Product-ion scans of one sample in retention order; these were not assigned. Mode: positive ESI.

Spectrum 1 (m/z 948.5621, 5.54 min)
| m/z | rel. int. |
|---|---|
| 184.0732 | 98 |
| 651.5359 | 46 |
| 754.5372 | 999 |
| 948.5665 | 360 |

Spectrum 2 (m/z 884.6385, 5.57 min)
| m/z | rel. int. |
|---|---|
| 575.5043 | 24 |
| 699.5317 | 433 |
| 826.5905 | 22 |
| 866.6154 | 36 |
| 884.6293 | 999 |

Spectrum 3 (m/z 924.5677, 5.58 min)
| m/z | rel. int. |
|---|---|
| 184.0738 | 119 |
| 730.5354 | 999 |
| 924.5662 | 278 |

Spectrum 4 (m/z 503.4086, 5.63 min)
| m/z | rel. int. |
|---|---|
| 137.0594 | 62 |
| 151.0746 | 70 |
| 167.0720 | 76 |
| 177.0919 | 187 |
| 187.1139 | 102 |
| 207.1012 | 99 |
| 275.1995 | 71 |
| 383.3291 | 139 |
| 401.3405 | 441 |
| 415.3561 | 253 |
| 419.3516 | 116 |
| 425.3471 | 307 |
| 431.3566 | 516 |
| 443.3512 | 447 |
| 445.3693 | 90 |
| 461.3538 | 69 |
| 461.3973 | 196 |
| 503.4080 | 999 |

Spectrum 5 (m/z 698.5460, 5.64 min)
| m/z | rel. int. |
|---|---|
| 135.0636 | 47 |
| 197.0784 | 334 |
| 259.0945 | 157 |
| 259.1144 | 62 |
| 262.2530 | 241 |
| 264.2736 | 110 |
| 283.2618 | 84 |
| 312.9969 | 72 |
| 313.2770 | 64 |
| 391.0337 | 171 |
| 453.0478 | 57 |
| 500.4817 | 79 |
| 518.4943 | 309 |
| 518.5262 | 57 |
| 536.5009 | 78 |
| 603.1326 | 999 |
| 680.5469 | 520 |
| 698.5530 | 339 |

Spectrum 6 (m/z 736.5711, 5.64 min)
| m/z | rel. int. |
|---|---|
| 99.0868 | 23 |
| 184.0703 | 41 |
| 277.2147 | 24 |
| 361.2710 | 31 |
| 376.2655 | 23 |
| 407.3166 | 123 |
| 421.2925 | 47 |
| 489.3577 | 96 |
| 574.5261 | 19 |
| 577.4061 | 85 |
| 587.4407 | 21 |
| 595.4811 | 108 |
| 595.5298 | 40 |
| 613.4826 | 121 |
| 701.5321 | 144 |
| 718.5260 | 44 |
| 719.5165 | 23 |
| 736.5623 | 999 |

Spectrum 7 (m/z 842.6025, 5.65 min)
| m/z | rel. int. |
|---|---|
| 59.0634 | 104 |
| 184.0746 | 208 |
| 339.2899 | 999 |
| 389.3062 | 784 |
| 493.3882 | 52 |
| 509.3414 | 53 |
| 544.3321 | 68 |
| 625.5175 | 227 |
| 626.5245 | 103 |
| 653.5615 | 67 |
| 782.5584 | 212 |
| 784.5552 | 78 |
| 807.5547 | 200 |
| 808.5832 | 83 |
| 824.5617 | 70 |
| 824.6038 | 170 |
| 825.5627 | 375 |
| 825.6146 | 114 |

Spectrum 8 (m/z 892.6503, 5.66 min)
| m/z | rel. int. |
|---|---|
| 184.0741 | 43 |
| 293.2121 | 37 |
| 389.3054 | 191 |
| 493.3893 | 18 |
| 547.3969 | 29 |
| 565.4065 | 23 |
| 593.3659 | 41 |
| 599.4997 | 18 |
| 615.5336 | 49 |
| 631.4943 | 39 |
| 717.4931 | 17 |
| 833.4468 | 17 |
| 839.5900 | 18 |
| 857.5775 | 45 |
| 857.6223 | 20 |
| 874.6292 | 22 |
| 875.5783 | 41 |
| 892.6404 | 999 |

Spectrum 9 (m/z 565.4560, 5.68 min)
| m/z | rel. int. |
|---|---|
| 59.0645 | 448 |
| 165.0921 | 145 |
| 177.0900 | 89 |
| 195.0369 | 170 |
| 371.0523 | 490 |
| 429.3788 | 220 |
| 489.3915 | 999 |
| 505.4312 | 75 |
| 565.4545 | 899 |

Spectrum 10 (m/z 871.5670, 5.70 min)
| m/z | rel. int. |
|---|---|
| 611.5422 | 999 |
| 812.4733 | 43 |
| 853.6321 | 45 |
| 871.5693 | 563 |

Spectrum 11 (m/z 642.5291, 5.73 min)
| m/z | rel. int. |
|---|---|
| 184.0763 | 44 |
| 227.1352 | 65 |
| 239.2379 | 53 |
| 243.2103 | 98 |
| 259.2048 | 55 |
| 261.2202 | 177 |
| 277.2161 | 118 |
| 313.2744 | 735 |
| 317.2516 | 48 |
| 335.2575 | 417 |
| 351.2502 | 208 |
| 467.3724 | 996 |
| 507.4022 | 999 |
| 573.4807 | 277 |
| 589.4802 | 215 |
| 591.4935 | 524 |
| 607.5046 | 102 |
| 642.5315 | 560 |

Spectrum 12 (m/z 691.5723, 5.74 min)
| m/z | rel. int. |
|---|---|
| 184.0735 | 653 |
| 691.5668 | 999 |

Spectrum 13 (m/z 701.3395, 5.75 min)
| m/z | rel. int. |
|---|---|
| 184.0758 | 999 |
| 606.1174 | 986 |

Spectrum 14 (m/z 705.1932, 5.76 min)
| m/z | rel. int. |
|---|---|
| 125.0004 | 60 |
| 184.0736 | 999 |
| 185.0771 | 202 |

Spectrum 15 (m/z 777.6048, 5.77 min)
| m/z | rel. int. |
|---|---|
| 184.0727 | 238 |
| 281.0510 | 13 |
| 327.9831 | 14 |
| 604.5331 | 139 |
| 719.5337 | 41 |
| 734.4322 | 82 |
| 777.6027 | 999 |

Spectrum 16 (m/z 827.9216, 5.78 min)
| m/z | rel. int. |
|---|---|
| 184.0735 | 627 |
| 185.0743 | 99 |
| 769.5604 | 194 |
| 809.5909 | 999 |

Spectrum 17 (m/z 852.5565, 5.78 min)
| m/z | rel. int. |
|---|---|
| 184.0715 | 45 |
| 184.0919 | 10 |
| 601.5264 | 27 |
| 669.4594 | 32 |
| 669.4713 | 54 |
| 669.4910 | 202 |
| 793.4581 | 80 |
| 793.4971 | 55 |
| 817.5809 | 42 |
| 852.5569 | 999 |

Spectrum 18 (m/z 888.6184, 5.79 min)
| m/z | rel. int. |
|---|---|
| 184.0736 | 54 |
| 341.3061 | 103 |
| 342.3098 | 67 |
| 627.5347 | 168 |
| 628.5391 | 999 |
| 703.5613 | 65 |
| 830.5693 | 306 |

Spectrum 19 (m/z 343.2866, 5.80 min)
| m/z | rel. int. |
|---|---|
| 82.0676 | 45 |
| 86.0985 | 97 |
| 124.9996 | 119 |
| 184.0742 | 999 |
| 256.2635 | 116 |
| 264.2699 | 936 |
| 343.2866 | 334 |

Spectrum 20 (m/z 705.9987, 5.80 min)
| m/z | rel. int. |
|---|---|
| 125.0002 | 46 |
| 184.0738 | 999 |
| 185.0767 | 323 |
| 186.0781 | 134 |

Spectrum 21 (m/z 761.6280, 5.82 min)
| m/z | rel. int. |
|---|---|
| 184.0732 | 391 |
| 575.5003 | 102 |
| 576.5072 | 592 |
| 577.5237 | 50 |
| 589.4849 | 50 |
| 703.5772 | 999 |

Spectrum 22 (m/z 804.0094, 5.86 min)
| m/z | rel. int. |
|---|---|
| 125.0002 | 199 |
| 184.0733 | 999 |
| 184.8580 | 52 |
| 502.3275 | 67 |
| 520.3447 | 91 |
| 599.5087 | 73 |
| 745.5545 | 115 |
| 782.5659 | 557 |

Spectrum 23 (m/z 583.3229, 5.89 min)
| m/z | rel. int. |
|---|---|
| 95.0874 | 36 |
| 116.9683 | 47 |
| 155.0122 | 264 |
| 195.0354 | 432 |
| 267.2664 | 36 |
| 317.0665 | 40 |
| 329.0037 | 67 |
| 341.3082 | 709 |
| 371.0536 | 418 |
| 389.0644 | 348 |
| 421.2718 | 243 |
| 429.3312 | 77 |
| 565.0592 | 35 |
| 565.0827 | 35 |
| 565.3115 | 327 |
| 565.3334 | 85 |
| 581.5019 | 54 |
| 583.3261 | 999 |

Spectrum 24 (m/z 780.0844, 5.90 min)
| m/z | rel. int. |
|---|---|
| 184.0736 | 999 |
| 184.0798 | 230 |
| 573.4893 | 949 |
| 573.5053 | 814 |

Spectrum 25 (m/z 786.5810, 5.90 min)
| m/z | rel. int. |
|---|---|
| 184.0736 | 140 |
| 185.0766 | 50 |
| 186.0783 | 32 |
| 601.5184 | 313 |
| 768.5800 | 15 |
| 783.5682 | 21 |
| 786.5807 | 999 |

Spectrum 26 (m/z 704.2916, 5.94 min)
| m/z | rel. int. |
|---|---|
| 125.0006 | 53 |
| 184.0737 | 999 |
| 185.0771 | 96 |

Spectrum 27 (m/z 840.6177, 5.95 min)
| m/z | rel. int. |
|---|---|
| 184.0731 | 139 |
| 627.5339 | 53 |
| 653.5529 | 166 |
| 654.5546 | 184 |
| 655.5571 | 999 |
| 782.5713 | 791 |

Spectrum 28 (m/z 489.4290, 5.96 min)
| m/z | rel. int. |
|---|---|
| 131.0886 | 46 |
| 137.0961 | 63 |
| 149.0976 | 67 |
| 151.0760 | 123 |
| 163.0745 | 47 |
| 165.0928 | 42 |
| 169.0865 | 174 |
| 177.0919 | 198 |
| 211.1313 | 51 |
| 233.1548 | 42 |
| 387.3638 | 166 |
| 401.3756 | 65 |
| 403.3952 | 215 |
| 411.3582 | 51 |
| 429.3728 | 999 |
| 447.3468 | 428 |
| 447.3828 | 594 |
| 489.4301 | 884 |

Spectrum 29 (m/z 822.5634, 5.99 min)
| m/z | rel. int. |
|---|---|
| 184.0731 | 36 |
| 341.3074 | 35 |
| 350.2691 | 22 |
| 423.2722 | 17 |
| 493.3878 | 56 |
| 505.3599 | 40 |
| 603.5369 | 170 |
| 603.5860 | 25 |
| 617.5110 | 18 |
| 623.5030 | 57 |
| 627.5374 | 150 |
| 633.5026 | 17 |
| 764.5321 | 63 |
| 764.5681 | 29 |
| 787.6107 | 60 |
| 804.5871 | 18 |
| 805.6404 | 31 |
| 822.5742 | 999 |

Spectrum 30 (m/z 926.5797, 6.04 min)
| m/z | rel. int. |
|---|---|
| 184.0733 | 133 |
| 732.5549 | 999 |
| 926.5798 | 307 |

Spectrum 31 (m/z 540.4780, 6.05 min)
| m/z | rel. int. |
|---|---|
| 243.1959 | 599 |
| 263.2345 | 62 |
| 337.2729 | 636 |
| 505.4244 | 999 |
| 522.5114 | 60 |
| 523.4217 | 69 |
| 523.4421 | 40 |

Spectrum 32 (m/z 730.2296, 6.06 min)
| m/z | rel. int. |
|---|---|
| 184.0736 | 999 |
| 185.0758 | 46 |

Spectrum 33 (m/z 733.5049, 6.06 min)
| m/z | rel. int. |
|---|---|
| 125.0003 | 43 |
| 184.0737 | 999 |
| 185.0761 | 230 |
| 731.2332 | 48 |

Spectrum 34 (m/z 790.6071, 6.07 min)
| m/z | rel. int. |
|---|---|
| 184.0735 | 309 |
| 603.5328 | 128 |
| 604.5361 | 230 |
| 605.5402 | 999 |
| 649.5170 | 279 |
| 732.5519 | 381 |

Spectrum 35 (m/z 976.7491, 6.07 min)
| m/z | rel. int. |
|---|---|
| 184.0723 | 110 |
| 605.5410 | 43 |
| 613.4802 | 77 |
| 627.4548 | 46 |
| 782.5676 | 999 |
| 907.6903 | 89 |
| 923.6929 | 57 |
| 941.7108 | 71 |

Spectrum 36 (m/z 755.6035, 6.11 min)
| m/z | rel. int. |
|---|---|
| 184.0733 | 331 |
| 550.4968 | 15 |
| 572.4708 | 42 |
| 614.5146 | 32 |
| 696.4659 | 65 |
| 737.6050 | 13 |
| 755.6003 | 999 |

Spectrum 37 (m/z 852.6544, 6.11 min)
| m/z | rel. int. |
|---|---|
| 266.9994 | 205 |
| 281.0509 | 293 |
| 341.0183 | 281 |
| 342.0189 | 176 |
| 343.0155 | 146 |
| 355.0688 | 923 |
| 356.0695 | 398 |
| 357.0704 | 541 |
| 371.1012 | 450 |
| 372.1021 | 237 |
| 373.0992 | 369 |
| 429.0894 | 251 |
| 431.0850 | 241 |
| 445.1212 | 228 |
| 446.1216 | 158 |
| 447.1192 | 313 |
| 817.2155 | 392 |
| 852.6554 | 999 |

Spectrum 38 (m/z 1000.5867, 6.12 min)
| m/z | rel. int. |
|---|---|
| 184.0698 | 332 |
| 297.0819 | 154 |
| 371.0950 | 138 |
| 445.1174 | 113 |
| 574.4950 | 286 |
| 605.4609 | 88 |
| 806.5601 | 999 |
| 947.6774 | 367 |
| 982.7084 | 224 |
| 1000.6004 | 811 |

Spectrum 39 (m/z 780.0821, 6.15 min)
| m/z | rel. int. |
|---|---|
| 124.9998 | 171 |
| 166.0649 | 53 |
| 184.0740 | 999 |
| 478.3285 | 67 |
| 502.3220 | 55 |
| 758.5730 | 521 |
| 759.5692 | 125 |
| 759.6019 | 59 |
| 760.5595 | 84 |

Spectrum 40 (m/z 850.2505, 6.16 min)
| m/z | rel. int. |
|---|---|
| 207.0325 | 38 |
| 221.0815 | 34 |
| 223.0636 | 64 |
| 266.9994 | 89 |
| 281.0521 | 200 |
| 285.0044 | 39 |
| 297.0827 | 69 |
| 341.0204 | 240 |
| 355.0700 | 707 |
| 371.0999 | 437 |
| 429.0920 | 218 |
| 445.1215 | 296 |
| 503.1160 | 83 |
| 519.1283 | 35 |
| 577.1199 | 56 |
| 815.2180 | 174 |
| 850.2510 | 999 |

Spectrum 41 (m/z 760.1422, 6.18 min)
| m/z | rel. int. |
|---|---|
| 124.9998 | 57 |
| 184.0738 | 999 |
| 185.0763 | 162 |

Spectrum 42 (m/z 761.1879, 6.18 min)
| m/z | rel. int. |
|---|---|
| 124.9999 | 54 |
| 184.0733 | 999 |
| 185.0766 | 285 |
| 186.0773 | 114 |

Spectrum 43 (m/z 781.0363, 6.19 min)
| m/z | rel. int. |
|---|---|
| 86.1022 | 85 |
| 125.0082 | 82 |
| 146.9791 | 44 |
| 184.0737 | 602 |
| 186.0837 | 50 |
| 478.3300 | 120 |
| 575.4996 | 131 |
| 575.5301 | 131 |
| 597.4778 | 820 |
| 597.4993 | 179 |
| 618.5718 | 227 |
| 721.4677 | 999 |
| 760.5621 | 101 |

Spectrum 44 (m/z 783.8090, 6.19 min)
| m/z | rel. int. |
|---|---|
| 125.0001 | 90 |
| 184.0736 | 999 |
| 185.0757 | 352 |
| 781.0894 | 122 |

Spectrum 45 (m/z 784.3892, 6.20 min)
| m/z | rel. int. |
|---|---|
| 125.0004 | 48 |
| 184.0733 | 999 |
| 185.0760 | 261 |
| 186.0772 | 73 |

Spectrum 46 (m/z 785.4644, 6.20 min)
| m/z | rel. int. |
|---|---|
| 184.0732 | 999 |
| 185.0761 | 355 |
| 186.0772 | 226 |

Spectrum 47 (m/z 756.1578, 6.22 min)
| m/z | rel. int. |
|---|---|
| 125.0041 | 136 |
| 184.0729 | 999 |
| 185.0785 | 270 |

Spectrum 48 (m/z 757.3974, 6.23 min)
| m/z | rel. int. |
|---|---|
| 125.0037 | 45 |
| 184.0742 | 999 |

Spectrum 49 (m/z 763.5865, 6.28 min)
| m/z | rel. int. |
|---|---|
| 184.0742 | 143 |
| 185.0796 | 27 |
| 186.0789 | 74 |
| 187.0825 | 27 |
| 578.5230 | 357 |
| 608.5110 | 23 |
| 622.4862 | 22 |
| 622.5298 | 16 |
| 623.4998 | 38 |
| 637.5586 | 17 |
| 720.4764 | 29 |
| 746.5558 | 31 |
| 763.5856 | 999 |

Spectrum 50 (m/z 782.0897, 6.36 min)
| m/z | rel. int. |
|---|---|
| 125.0023 | 64 |
| 184.0746 | 999 |
| 185.0785 | 100 |
| 722.4812 | 132 |
| 746.5633 | 67 |

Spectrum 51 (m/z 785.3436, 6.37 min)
| m/z | rel. int. |
|---|---|
| 125.0012 | 53 |
| 184.0743 | 999 |
| 185.0769 | 92 |

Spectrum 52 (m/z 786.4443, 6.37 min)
| m/z | rel. int. |
|---|---|
| 125.0005 | 42 |
| 184.0743 | 999 |
| 185.0771 | 302 |
| 186.0781 | 112 |
| 784.1008 | 61 |

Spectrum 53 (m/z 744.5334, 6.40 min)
| m/z | rel. int. |
|---|---|
| 184.0728 | 113 |
| 575.5005 | 69 |
| 601.5158 | 81 |
| 602.5182 | 130 |
| 603.5239 | 999 |

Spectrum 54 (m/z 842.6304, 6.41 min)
| m/z | rel. int. |
|---|---|
| 184.0739 | 46 |
| 655.5654 | 181 |
| 656.5690 | 206 |
| 657.5728 | 999 |
| 784.5818 | 252 |

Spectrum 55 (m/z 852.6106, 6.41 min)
| m/z | rel. int. |
|---|---|
| 184.0728 | 41 |
| 278.1205 | 12 |
| 313.2848 | 12 |
| 553.3666 | 11 |
| 575.4980 | 170 |
| 577.5179 | 17 |
| 625.5197 | 41 |
| 653.5492 | 262 |
| 655.5539 | 24 |
| 655.5836 | 18 |
| 656.5677 | 90 |
| 657.5693 | 151 |
| 657.5917 | 27 |
| 657.6196 | 18 |
| 667.5624 | 249 |
| 765.4961 | 39 |
| 850.7619 | 14 |
| 852.6098 | 999 |

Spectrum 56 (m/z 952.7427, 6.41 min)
| m/z | rel. int. |
|---|---|
| 184.0752 | 25 |
| 293.2110 | 36 |
| 350.1014 | 41 |
| 467.3707 | 38 |
| 505.3905 | 27 |
| 521.3455 | 41 |
| 589.4806 | 125 |
| 605.4752 | 47 |
| 627.4572 | 42 |
| 758.5688 | 327 |
| 759.5720 | 67 |
| 783.6116 | 32 |
| 881.6942 | 24 |
| 883.6920 | 45 |
| 883.7141 | 38 |
| 899.6852 | 34 |
| 917.7114 | 33 |
| 952.7422 | 999 |

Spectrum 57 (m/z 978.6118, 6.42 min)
| m/z | rel. int. |
|---|---|
| 184.0734 | 107 |
| 784.5836 | 999 |
| 978.6086 | 222 |

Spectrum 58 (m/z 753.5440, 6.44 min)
| m/z | rel. int. |
|---|---|
| 86.0990 | 49 |
| 125.0012 | 231 |
| 146.9832 | 40 |
| 166.0602 | 41 |
| 184.0742 | 999 |
| 184.8539 | 44 |
| 264.2712 | 105 |
| 287.2348 | 53 |
| 530.5294 | 75 |
| 570.5217 | 491 |
| 627.5360 | 508 |
| 694.5183 | 565 |
| 731.6096 | 117 |

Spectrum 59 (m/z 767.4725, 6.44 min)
| m/z | rel. int. |
|---|---|
| 184.0746 | 341 |
| 185.0770 | 56 |
| 339.2907 | 70 |
| 340.2941 | 61 |
| 625.5191 | 120 |
| 626.5229 | 999 |

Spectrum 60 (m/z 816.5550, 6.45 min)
| m/z | rel. int. |
|---|---|
| 184.0742 | 335 |
| 630.5515 | 53 |
| 631.5620 | 469 |
| 675.5325 | 999 |

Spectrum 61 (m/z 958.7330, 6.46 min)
| m/z | rel. int. |
|---|---|
| 277.2154 | 53 |
| 293.2109 | 139 |
| 491.3649 | 66 |
| 559.3815 | 56 |
| 611.5319 | 59 |
| 613.4933 | 64 |
| 625.5171 | 50 |
| 629.4813 | 227 |
| 631.4830 | 75 |
| 643.4470 | 117 |
| 660.4638 | 53 |
| 799.5743 | 113 |
| 889.6952 | 68 |
| 905.6910 | 184 |
| 923.6891 | 195 |
| 923.7170 | 111 |
| 940.7349 | 90 |
| 958.7378 | 999 |

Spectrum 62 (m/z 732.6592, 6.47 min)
| m/z | rel. int. |
|---|---|
| 125.0008 | 51 |
| 184.0745 | 999 |
| 185.0768 | 312 |
| 714.5992 | 73 |
| 730.2857 | 49 |

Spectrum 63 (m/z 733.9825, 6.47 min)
| m/z | rel. int. |
|---|---|
| 125.0007 | 43 |
| 184.0743 | 999 |
| 185.0773 | 296 |
| 186.0781 | 105 |

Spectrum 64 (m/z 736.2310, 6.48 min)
| m/z | rel. int. |
|---|---|
| 125.0011 | 75 |
| 184.0744 | 999 |
| 185.0772 | 190 |
| 734.5632 | 124 |

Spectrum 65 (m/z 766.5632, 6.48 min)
| m/z | rel. int. |
|---|---|
| 184.0748 | 463 |
| 339.2910 | 109 |
| 625.5201 | 931 |
| 766.5687 | 999 |

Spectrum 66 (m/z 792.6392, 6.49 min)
| m/z | rel. int. |
|---|---|
| 184.0740 | 400 |
| 605.5505 | 54 |
| 606.5547 | 90 |
| 607.5565 | 451 |
| 651.5346 | 999 |
| 734.5702 | 256 |

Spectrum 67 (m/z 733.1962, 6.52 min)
| m/z | rel. int. |
|---|---|
| 125.0000 | 49 |
| 184.0734 | 999 |
| 185.0761 | 122 |

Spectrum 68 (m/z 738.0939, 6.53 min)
| m/z | rel. int. |
|---|---|
| 125.0013 | 56 |
| 184.0736 | 999 |
| 185.0764 | 382 |
| 186.0780 | 313 |
| 187.0810 | 50 |

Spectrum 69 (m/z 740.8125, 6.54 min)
| m/z | rel. int. |
|---|---|
| 313.2733 | 92 |
| 599.5042 | 999 |

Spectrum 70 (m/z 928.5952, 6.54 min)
| m/z | rel. int. |
|---|---|
| 184.0730 | 154 |
| 734.5692 | 999 |
| 928.5977 | 208 |

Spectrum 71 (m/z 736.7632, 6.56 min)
| m/z | rel. int. |
|---|---|
| 125.0010 | 54 |
| 184.0743 | 999 |
| 185.0769 | 482 |
| 186.0784 | 229 |
| 734.2371 | 86 |

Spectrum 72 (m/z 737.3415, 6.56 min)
| m/z | rel. int. |
|---|---|
| 125.0025 | 51 |
| 184.0737 | 999 |
| 185.0768 | 358 |
| 186.0785 | 205 |

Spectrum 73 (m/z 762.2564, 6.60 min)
| m/z | rel. int. |
|---|---|
| 125.0007 | 60 |
| 184.0741 | 999 |
| 185.0768 | 172 |

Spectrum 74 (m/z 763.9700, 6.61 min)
| m/z | rel. int. |
|---|---|
| 125.0013 | 50 |
| 184.0740 | 999 |
| 185.0770 | 401 |
| 186.0784 | 279 |
| 761.1772 | 49 |

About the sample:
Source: Rattus norvegicus
Study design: Plasma from obese breast cancer survivors in a clinical weight loss study (low carbohydrate or low fat diet) was profiled by LC-MS, alongside rat plasma and mammary fat pad tissue from a parallel weight loss model.
Method: QTOF positive mode
Material: mammary gland fat pad
Data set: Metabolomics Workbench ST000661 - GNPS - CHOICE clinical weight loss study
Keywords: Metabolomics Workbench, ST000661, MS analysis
